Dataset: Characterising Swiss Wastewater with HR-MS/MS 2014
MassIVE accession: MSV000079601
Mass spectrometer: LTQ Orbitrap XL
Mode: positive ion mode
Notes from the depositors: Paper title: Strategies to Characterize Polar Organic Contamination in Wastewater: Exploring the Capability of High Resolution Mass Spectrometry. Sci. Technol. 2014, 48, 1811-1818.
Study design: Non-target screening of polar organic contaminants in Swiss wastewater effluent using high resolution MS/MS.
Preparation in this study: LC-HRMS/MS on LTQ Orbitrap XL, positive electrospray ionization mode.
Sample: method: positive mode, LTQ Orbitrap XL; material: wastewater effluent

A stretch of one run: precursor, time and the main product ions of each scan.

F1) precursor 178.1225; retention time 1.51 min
strong (>30%): 160.978 131.912 161.935
medium (5-30%): 132.894 135.910 133.955 121.986 120.040 130.002 120.935 147.954 150.956 146.952
weak (<5%): 79.905

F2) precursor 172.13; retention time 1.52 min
strong (>30%): 153.938 154.920 127.841
medium (5-30%): 98.038 125.980 139.984 114.032 130.010 111.851 112.874 88.919 143.957 89.907 71.975

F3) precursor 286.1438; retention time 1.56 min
strong (>30%): 201.016 268.050 228.960 210.970
medium (5-30%): 182.923 172.910 184.957 193.064 219.011 154.967 254.003 226.924 269.028 198.947

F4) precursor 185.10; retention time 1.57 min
strong (>30%): 98.882 166.895
medium (5-30%): 125.915 152.939 167.979 139.916 125.002 136.893 157.063 126.864 138.933
weak (<5%): 148.834 124.031 154.906

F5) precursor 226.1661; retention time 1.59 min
strong (>30%): 207.937 169.901 184.026 179.835
medium (5-30%): 208.971 141.902 180.976 151.998 190.972 181.994 189.969 165.970
weak (<5%): 166.932 198.025

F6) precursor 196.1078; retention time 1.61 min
strong (>30%): 179.922 140.008 180.902 165.968 126.953
medium (5-30%): 127.943 137.886 70.899 154.975 123.959 113.859 80.939 170.014 163.870

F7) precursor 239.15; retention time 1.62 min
strong (>30%): 182.002 220.898 194.994
medium (5-30%): 222.005 206.930 152.992 192.919 179.071 203.025 210.992 195.985
weak (<5%): 170.962 194.067 138.943

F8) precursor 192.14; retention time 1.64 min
strong (>30%): 174.003
medium (5-30%): 155.969 132.908 115.914 131.951
weak (<5%): 97.940

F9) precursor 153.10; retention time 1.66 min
strong (>30%): 134.972
medium (5-30%): 83.930 125.053 135.939 94.928 80.977 81.903 110.934 120.920
weak (<5%): 69.891 109.966 71.100 123.101 123.923

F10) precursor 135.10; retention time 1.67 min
strong (>30%): 118.022 117.033 98.954
medium (5-30%): 81.042 59.960 76.083

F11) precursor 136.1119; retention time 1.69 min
strong (>30%): 80.006 107.026
medium (5-30%): 120.929 117.957 107.844 59.957 87.956 90.883

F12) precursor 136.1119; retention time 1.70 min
strong (>30%): 107.073 136.112
medium (5-30%): 121.089 120.081
weak (<5%): 106.065 119.036 108.080 80.050 85.020 60.916 122.849 102.850 78.036

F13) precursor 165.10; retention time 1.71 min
strong (>30%): 122.940 146.895 150.006 147.958 136.928
medium (5-30%): 121.883 107.016 108.843 134.042 59.032 149.039 94.889 108.041 120.976

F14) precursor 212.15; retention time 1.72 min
strong (>30%): 193.990 169.927
medium (5-30%): 194.938 165.899 151.927 184.014 140.963 168.990
weak (<5%): 125.919 140.068 179.965 166.923 136.051 84.940

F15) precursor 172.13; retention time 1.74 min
strong (>30%): 153.936 125.921
medium (5-30%): 154.943 127.883 96.979 113.964 136.003 144.007 111.914 139.924 88.895
weak (<5%): 71.946 85.892 112.947

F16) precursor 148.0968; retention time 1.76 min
strong (>30%): 131.995 90.961 140.152 132.864
medium (5-30%): 96.016 121.989 88.983 107.016 107.917 113.053 105.057 57.923 85.963 67.952

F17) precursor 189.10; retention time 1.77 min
strong (>30%): 105.858 106.908
medium (5-30%): 87.883 88.887 143.898 170.916 171.951
weak (<5%): 161.027 70.910 131.938 85.948 130.008

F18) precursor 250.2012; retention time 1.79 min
strong (>30%): 234.026 192.987
medium (5-30%): 223.949 234.928 206.022 216.044 191.949 207.927 219.987 190.003 208.964 162.900 135.927 206.962

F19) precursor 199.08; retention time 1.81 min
strong (>30%): 170.941 180.995
medium (5-30%): 140.001 181.923 141.063 166.935 150.974 163.018 141.960 133.084 138.939 153.000 135.098 154.033

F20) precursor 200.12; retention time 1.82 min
strong (>30%): 181.976 120.848 171.849
medium (5-30%): 182.887 154.005 167.844 129.897 158.916 139.991 170.968 142.044 125.977 155.027 163.972

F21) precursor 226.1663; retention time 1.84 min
strong (>30%): 169.967 207.980 183.993 208.929
medium (5-30%): 155.945 179.910 141.966 165.886 189.976 197.941 193.889 153.827 180.970
weak (<5%): 165.038

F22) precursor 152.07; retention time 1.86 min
strong (>30%): 135.045 133.892 109.921 80.963
medium (5-30%): 123.977 69.954 90.912 107.055 109.099
weak (<5%): 106.019 88.993 79.907 123.166 121.944

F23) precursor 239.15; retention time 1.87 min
strong (>30%): 181.956 220.952 195.016
medium (5-30%): 222.083 206.955 192.919 71.946 178.924 152.989 165.998 193.928 179.960 196.107 149.885

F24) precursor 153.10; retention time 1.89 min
strong (>30%): 134.982 135.943 125.041
medium (5-30%): 83.967 111.014 96.978
weak (<5%): 109.092 107.122 93.903 111.900 81.030

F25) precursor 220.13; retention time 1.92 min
strong (>30%): 201.923 175.977
medium (5-30%): 159.976 173.981 132.983 202.943 191.923 175.016 134.913 162.090 123.876 176.921 133.942 147.910

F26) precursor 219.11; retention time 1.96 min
strong (>30%): 132.891 200.984 175.944 172.870 201.996
medium (5-30%): 202.991 174.916 191.026 160.024 186.921 173.864 94.897 134.041 158.998

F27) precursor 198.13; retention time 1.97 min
strong (>30%): 179.870 140.002
medium (5-30%): 181.024 152.025 137.904 169.931 113.975 127.973 161.862
weak (<5%): 155.038 165.863 149.969 123.910 168.950

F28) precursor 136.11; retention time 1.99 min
strong (>30%): 90.880 118.925
medium (5-30%): 93.874

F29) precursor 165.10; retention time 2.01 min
strong (>30%): 146.817 119.916 136.854 149.864
medium (5-30%): 123.010 147.981 121.948 138.000 132.878 120.945 107.860
weak (<5%): 108.983 72.014 134.976

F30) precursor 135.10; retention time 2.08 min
strong (>30%): 116.852 99.005
medium (5-30%): 117.941 103.010 90.089 106.876 77.032 74.917

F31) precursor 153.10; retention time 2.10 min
strong (>30%): 135.982 134.910 124.921 110.993 83.911 120.959
medium (5-30%): 94.985 70.034 93.019
weak (<5%): 109.960 108.113 122.903 119.949

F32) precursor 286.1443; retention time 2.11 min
strong (>30%): 268.005 228.972 184.938
medium (5-30%): 210.957 268.945 254.073 200.930 192.968 250.114 226.953 182.937 240.127 240.943 218.988

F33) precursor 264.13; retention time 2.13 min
strong (>30%): 245.984 168.915
medium (5-30%): 218.007 114.849 247.010 218.967 157.998 228.060 236.069 126.872 222.051 220.064 149.970 140.081

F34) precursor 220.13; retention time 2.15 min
strong (>30%): 90.876 201.940 127.939
medium (5-30%): 173.971 123.846 192.111 159.893 203.043 176.069 136.038 133.954 132.943 187.842
weak (<5%): 177.872

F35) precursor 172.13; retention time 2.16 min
strong (>30%): 153.886 154.919
medium (5-30%): 127.854 111.946 126.058 83.935 139.949 143.964 114.004 88.888 129.859 89.907
weak (<5%): 157.049 126.921

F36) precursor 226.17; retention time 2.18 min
strong (>30%): 207.895 169.926 184.025 166.801
medium (5-30%): 179.881 208.905 141.997 139.934 182.936 197.922 193.998 138.961 165.931 189.934

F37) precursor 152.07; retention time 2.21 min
strong (>30%): 95.914 134.944
medium (5-30%): 133.899 124.017 110.001
weak (<5%): 56.970 80.921 69.989

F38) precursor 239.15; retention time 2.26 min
strong (>30%): 220.914 181.966
medium (5-30%): 194.958 192.951 178.958 152.950 207.133 221.994 194.013 91.904 210.932 170.952 149.962 138.836

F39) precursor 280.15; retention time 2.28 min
strong (>30%): 262.079 247.927
medium (5-30%): 263.067 193.963 220.014 234.060 190.928 211.930 218.143 187.943 235.971 232.146 244.055 179.977

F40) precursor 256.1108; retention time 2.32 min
strong (>30%): 237.988 166.854 87.873
medium (5-30%): 223.948 238.956 211.888 210.020 220.031 195.978 213.952
weak (<5%): 207.966 179.969 165.892 210.960

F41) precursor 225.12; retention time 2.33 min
strong (>30%): 124.897 206.929 178.900
medium (5-30%): 207.917 196.929 164.976 180.902 165.879 193.088 160.943 163.008
weak (<5%): 188.943 179.987 182.017

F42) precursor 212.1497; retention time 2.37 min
strong (>30%): 193.943 194.965 169.965
medium (5-30%): 165.928 135.851 121.923 151.898 179.985 183.918
weak (<5%): 125.932 154.118 166.995 139.983 152.935

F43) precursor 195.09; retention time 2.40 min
strong (>30%): 88.899 132.927 176.936 91.902
medium (5-30%): 90.872 150.936 101.894 137.909 102.880 106.869 166.960
weak (<5%): 177.984 148.958 134.976

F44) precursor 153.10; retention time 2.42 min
strong (>30%): 135.850 134.942 124.901 120.939 83.898 110.913 96.937
medium (5-30%): 94.931 109.952 108.051 123.972 138.088
weak (<5%): 109.037 86.123

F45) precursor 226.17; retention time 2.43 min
strong (>30%): 207.999 169.964 183.972
medium (5-30%): 194.939 208.916 148.900 179.911 165.984 182.873 141.917 198.115 115.984 193.980 151.981

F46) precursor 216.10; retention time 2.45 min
strong (>30%): 120.859 95.867 197.960
medium (5-30%): 198.888 173.884 170.017 126.964 151.042 187.934
weak (<5%): 183.970 151.952 156.072 90.023 180.065

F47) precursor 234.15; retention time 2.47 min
strong (>30%): 215.946 146.898 216.922
medium (5-30%): 71.921 151.989 100.073 187.923 171.991 87.915 151.040 206.013 175.946 175.003 173.956

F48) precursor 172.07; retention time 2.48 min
strong (>30%): 127.871 153.913
medium (5-30%): 154.908 139.818 125.970
weak (<5%): 130.036 88.991 144.052 112.937 111.979 113.995

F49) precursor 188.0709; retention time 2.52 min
strong (>30%): 169.921 125.917 105.861 170.873
medium (5-30%): 87.954 159.940 155.898 145.952 122.985 160.947 127.915 141.898 113.980 151.989

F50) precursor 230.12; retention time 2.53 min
strong (>30%): 92.930
medium (5-30%): 212.038 214.954 92.004

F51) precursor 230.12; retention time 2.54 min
strong (>30%): 215.095 230.118
medium (5-30%): 184.191 212.140 139.109 200.071
weak (<5%): 144.102 84.946 198.827 66.077 147.100 115.929

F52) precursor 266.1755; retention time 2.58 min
strong (>30%): 250.010 190.886 250.956 225.951
medium (5-30%): 236.064 207.957 208.957 144.924 189.951 225.060 135.946 231.962 90.920 136.896

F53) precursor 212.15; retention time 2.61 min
strong (>30%): 193.916 169.977 183.942
medium (5-30%): 194.971 141.014 180.069 165.951
weak (<5%): 154.106 166.920 136.036 151.957 140.009 126.076 168.034

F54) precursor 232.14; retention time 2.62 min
strong (>30%): 149.951 214.013 169.965 87.916 112.889 110.945
medium (5-30%): 186.931 214.933 187.919 97.930 131.935 93.019 158.970 203.969

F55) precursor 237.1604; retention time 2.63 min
strong (>30%): 220.973 181.969
medium (5-30%): 195.019 192.882 221.885 206.929 178.965 157.064 194.033 149.954 152.878 148.975 202.880 132.950

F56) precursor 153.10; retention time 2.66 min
strong (>30%): 134.870 135.949 91.989 125.028 83.991 110.993
medium (5-30%): 90.976 124.033 108.995 112.105 82.079
weak (<5%): 107.938 97.098 107.041

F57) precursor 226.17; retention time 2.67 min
strong (>30%): 207.978 169.912 183.977
medium (5-30%): 125.873 208.911 139.925 141.871 179.957 189.926 165.932 193.880 143.849
weak (<5%): 197.876 183.003

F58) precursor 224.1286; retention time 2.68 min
strong (>30%): 206.953 152.006
medium (5-30%): 179.038 207.915 164.999 193.054 196.957 181.108 180.005 163.052 124.969 139.863 149.057 164.032

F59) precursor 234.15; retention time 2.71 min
strong (>30%): 215.976
medium (5-30%): 206.023 146.889 216.937 187.910 147.956 175.896 189.925 174.056 190.989 175.064 152.077 134.064 198.912

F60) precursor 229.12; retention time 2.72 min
strong (>30%): 91.958 210.927 92.983
medium (5-30%): 168.856 211.949 193.113 201.002 197.062 185.859 183.993 182.976 213.982
weak (<5%): 184.844 150.893

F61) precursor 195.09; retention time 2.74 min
strong (>30%): 176.936 111.883 137.829 177.898
medium (5-30%): 88.991 152.999 150.014 163.855 167.001 132.855 69.900 149.060 151.076 136.046

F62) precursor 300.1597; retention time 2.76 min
strong (>30%): 215.011 281.963 224.933 242.995
medium (5-30%): 182.969 283.013 198.943 186.915 192.913 268.968 252.969 160.933 250.915 240.896

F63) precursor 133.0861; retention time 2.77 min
strong (>30%): 116.910 118.038
medium (5-30%): 106.965 77.044 102.944 58.958
weak (<5%): 72.917

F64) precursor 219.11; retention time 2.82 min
strong (>30%): 200.940 201.950 172.914
medium (5-30%): 187.885 132.956 191.029 176.017 177.092 77.973 175.041 189.915 136.989 174.133 203.041

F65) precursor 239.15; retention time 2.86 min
strong (>30%): 220.977 181.970 222.008
medium (5-30%): 195.009 165.956 179.016 192.953 149.857 207.018 173.017 197.058 170.981 71.876 148.873

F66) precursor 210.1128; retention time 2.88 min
strong (>30%): 193.957 169.916
medium (5-30%): 194.994 163.815 179.822 166.015 167.013 184.046 126.004 139.922 151.906
weak (<5%): 176.029 135.994 140.913

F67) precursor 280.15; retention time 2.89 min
strong (>30%): 261.990 247.964
medium (5-30%): 263.029 219.922 244.075 233.973 218.071 236.087 211.852 179.919 235.080
weak (<5%): 237.023 193.995 205.980

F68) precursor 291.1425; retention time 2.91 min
strong (>30%): 272.975
medium (5-30%): 273.975 205.011 245.054 263.125 247.116 231.043 188.027 255.884 259.055 187.070 260.038
weak (<5%): 219.012 232.023

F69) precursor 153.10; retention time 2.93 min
strong (>30%): 135.956 134.928
medium (5-30%): 110.952 84.006 124.834 108.940
weak (<5%): 92.884 110.013 107.037 82.971 117.902 69.954

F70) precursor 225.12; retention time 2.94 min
strong (>30%): 206.924
medium (5-30%): 196.939 178.907 207.938 182.969 124.977 152.986 164.966 168.893 188.907 138.034 180.938
weak (<5%): 165.969 193.011

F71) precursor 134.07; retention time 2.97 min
strong (>30%): 134.071
medium (5-30%): 92.049 106.065
weak (<5%): 52.007

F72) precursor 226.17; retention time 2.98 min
strong (>30%): 208.019 169.912 183.964
medium (5-30%): 140.996 208.933 182.908 197.009 179.970 141.978 198.085
weak (<5%): 125.966 189.942 193.867 140.085

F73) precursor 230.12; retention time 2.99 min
strong (>30%): 211.931 212.926 109.910
medium (5-30%): 120.894 197.963 173.926 186.002 170.950 202.052 160.024 214.899 193.934 183.894 169.948

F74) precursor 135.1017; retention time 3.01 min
strong (>30%): 88.890 116.931

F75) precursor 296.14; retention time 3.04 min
strong (>30%): 277.948 278.996
medium (5-30%): 249.966 250.975 200.960 281.010 260.019 260.898 267.974 164.968 231.934 264.012
weak (<5%): 206.967 235.990

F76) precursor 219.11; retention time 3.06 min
strong (>30%): 200.944
medium (5-30%): 201.998 158.950 129.936 172.901 159.978 132.842 174.909 190.951 203.053 173.923 203.939 148.977 139.983

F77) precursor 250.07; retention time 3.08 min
strong (>30%): 155.838 231.953 183.926
medium (5-30%): 203.957 206.030 232.938 107.920 86.013 191.915 189.956 221.979
weak (<5%): 164.938 205.057 94.970

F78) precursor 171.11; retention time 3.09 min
strong (>30%): 153.897
medium (5-30%): 88.872 152.937
weak (<5%): 125.935 110.979 143.009

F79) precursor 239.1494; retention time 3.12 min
strong (>30%): 132.915 220.957 88.874
medium (5-30%): 181.929 194.974 176.943 206.915 222.024 150.888 192.992 178.988
weak (<5%): 211.020 203.035 181.082

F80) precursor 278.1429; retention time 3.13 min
strong (>30%): 261.911 247.965
medium (5-30%): 262.999 219.897 234.013 236.032 243.979 215.975 211.988 252.081 234.967 193.912 220.919
weak (<5%): 206.000

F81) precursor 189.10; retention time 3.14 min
strong (>30%): 156.873 170.908
medium (5-30%): 158.854 126.852 101.856 124.984 172.047 128.891 69.922 160.941 147.003
weak (<5%): 143.898 144.994 140.844

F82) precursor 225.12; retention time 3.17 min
strong (>30%): 207.014
medium (5-30%): 178.979 207.895 196.960 138.965 182.951 189.027 192.876 182.117 126.034
weak (<5%): 164.899 151.032 162.939 169.019

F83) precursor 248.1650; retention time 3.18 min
strong (>30%): 231.979 155.852 183.977 135.993
medium (5-30%): 203.910 232.967 114.872 107.925 206.064 222.046 189.954 156.827 162.867 235.045

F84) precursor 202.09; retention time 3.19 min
strong (>30%): 183.983 141.872 145.988
medium (5-30%): 155.993 137.976 184.953 169.901 174.010 124.029 131.938 187.041 113.984 157.993
weak (<5%): 165.927

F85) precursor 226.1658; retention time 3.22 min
strong (>30%): 207.934 169.932 184.009 208.969
medium (5-30%): 179.935 142.000 194.094 125.972 198.000 190.122
weak (<5%): 165.893 140.034 163.970 182.911

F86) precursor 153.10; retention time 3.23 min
strong (>30%): 136.048 134.853 83.897 124.898 76.896 110.963
medium (5-30%): 75.935 72.952 107.092 97.004 92.948 108.894 72.040 109.874

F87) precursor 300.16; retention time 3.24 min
strong (>30%): 282.013
medium (5-30%): 283.002 198.955 242.987 253.970 224.984 256.024 182.950 214.951 241.075 240.031 257.014 219.915 284.985

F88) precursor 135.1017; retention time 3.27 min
strong (>30%): 116.885
medium (5-30%): 102.974 106.902
weak (<5%): 78.940 98.868

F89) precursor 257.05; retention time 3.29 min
strong (>30%): 182.096 167.073
medium (5-30%): 130.078 158.073
weak (<5%): 239.040 129.070 140.144 128.063 219.140 86.103 212.792 254.041

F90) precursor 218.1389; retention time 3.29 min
strong (>30%): 201.915 202.940
medium (5-30%): 173.917 94.914 184.881 192.005 160.934 175.938 125.993 176.947 95.944 159.929 139.962 80.919

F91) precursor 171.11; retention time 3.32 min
strong (>30%): 152.942 88.908 153.867
medium (5-30%): 125.895 138.903 73.013 142.991 110.984 127.974 124.945 128.935 86.900 106.916
weak (<5%): 140.154
